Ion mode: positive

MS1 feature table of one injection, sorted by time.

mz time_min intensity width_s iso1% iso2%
644.475 12.53 3.6e1 5 - -
424.354 12.53 2.8e1 10 - -
498.387 12.54 4.3e1 9 - -
182.955 12.56 5.2e1 9 - -
396.332 12.57 4.4e1 4 - -
600.453 12.58 4.6e1 22 - -
410.343 12.58 3.7e1 9 - -
644.484 12.58 2.8e1 4 - -
141.958 12.59 5.0e1 8 - -
572.424 12.60 3.3e1 18 - -
424.348 12.62 3.4e1 9 - -
512.402 12.63 5.2e1 15 - -
335.269 12.64 3.1e1 4 - -
139.923 12.64 3.1e1 13 - -
182.960 12.67 4.8e1 5 - -
223.982 12.67 2.9e1 12 - -
154.977 12.69 3.4e1 3 - -
115.962 12.69 3.1e1 7 - -
205.081 12.70 3.7e1 24 - -
121.957 12.71 3.8e1 68 - -
112.514 12.71 3.2e1 8 - -
556.431 12.73 4.7e1 10 41 -
424.354 12.73 3.1e1 8 - -
301.134 12.73 3.1e1 7 - -
396.331 12.73 4.3e1 7 - -
180.953 12.73 3.0e1 6 - -
468.378 12.74 5.4e1 9 30 -
335.277 12.76 3.5e1 4 - -
600.454 12.76 3.4e1 20 - -
149.021 12.78 1.5e2 26 - -
468.385 12.78 4.3e1 3 - -
279.154 12.78 4.2e1 24 - -
223.982 12.78 2.8e1 2 - -
484.377 12.80 6.2e1 12 - -
498.394 12.80 3.6e1 4 - -
186.965 12.82 5.2e1 4 - -
141.980 12.82 4.4e1 6 - -
151.949 12.84 6.0e1 136 - -
140.994 12.84 4.4e1 12 - -
141.953 12.84 3.2e1 5 - -
186.971 12.85 4.5e1 5 - -
141.920 12.85 2.9e1 23 - -
484.371 12.86 6.5e1 5 - -
454.365 12.86 3.8e1 7 - -
468.376 12.87 5.0e1 12 - -
498.378 12.87 2.9e1 5 - -
165.982 12.87 2.8e1 6 - -
498.385 12.88 4.1e1 14 - -
572.434 12.89 3.3e1 9 - -
102.126 12.89 2.9e1 36 - -
113.014 12.90 3.5e1 50 - -
139.925 12.90 3.3e1 3 - -
440.350 12.90 5.5e1 8 - -
396.333 12.92 4.3e1 12 - -
113.961 12.92 3.4e1 8 - -
223.986 12.92 2.8e1 10 - -
101.069 12.93 4.6e1 45 - -
151.951 12.94 5.7e1 6 - -
556.421 12.94 3.8e1 4 - -
141.956 12.94 3.6e1 7 - -
141.982 12.95 4.5e1 8 - -
454.369 12.95 3.8e1 8 - -
158.002 12.96 6.2e1 6 - -
572.422 12.96 2.9e1 7 - -
130.006 12.97 4.5e1 24 - -
556.428 12.97 4.3e1 5 - -
512.403 12.99 5.2e1 16 - -
528.404 13.00 5.1e1 6 - -
440.349 13.01 5.4e1 25 - -
572.435 13.01 3.5e1 6 - -
484.375 13.04 6.2e1 36 - -
410.345 13.05 5.1e1 21 - -
102.125 13.05 3.2e1 14 - -
570.445 13.05 2.9e1 5 - -
614.476 13.06 3.5e1 4 47 -
165.981 13.06 2.9e1 4 - -
468.374 13.06 4.6e1 3 - -
572.425 13.06 3.4e1 5 - -
445.312 13.06 3.0e1 3 - -
556.426 13.07 3.5e1 5 43 -
143.959 13.08 5.0e1 40 - -
186.979 13.10 4.0e1 6 - -
113.963 13.10 3.6e1 20 - -
570.448 13.12 3.1e1 4 - -
153.950 13.12 5.3e1 31 - -
223.985 13.12 3.4e1 12 - -
366.311 13.12 3.3e1 3 - -
154.966 13.12 2.8e1 5 - -
130.007 13.14 3.8e1 21 - -
424.351 13.15 3.5e1 3 - -
171.982 13.16 2.9e1 15 - -
102.506 13.17 9.8e1 222 - -
184.983 13.17 7.5e1 27 16 -
614.477 13.17 3.6e1 4 - -
408.353 13.17 3.2e1 12 - -
380.318 13.17 2.9e1 8 - -
103.504 13.18 6.5e1 153 - -
454.364 13.18 3.8e1 8 - -
616.457 13.18 2.9e1 8 - -
140.994 13.19 4.8e1 25 - -
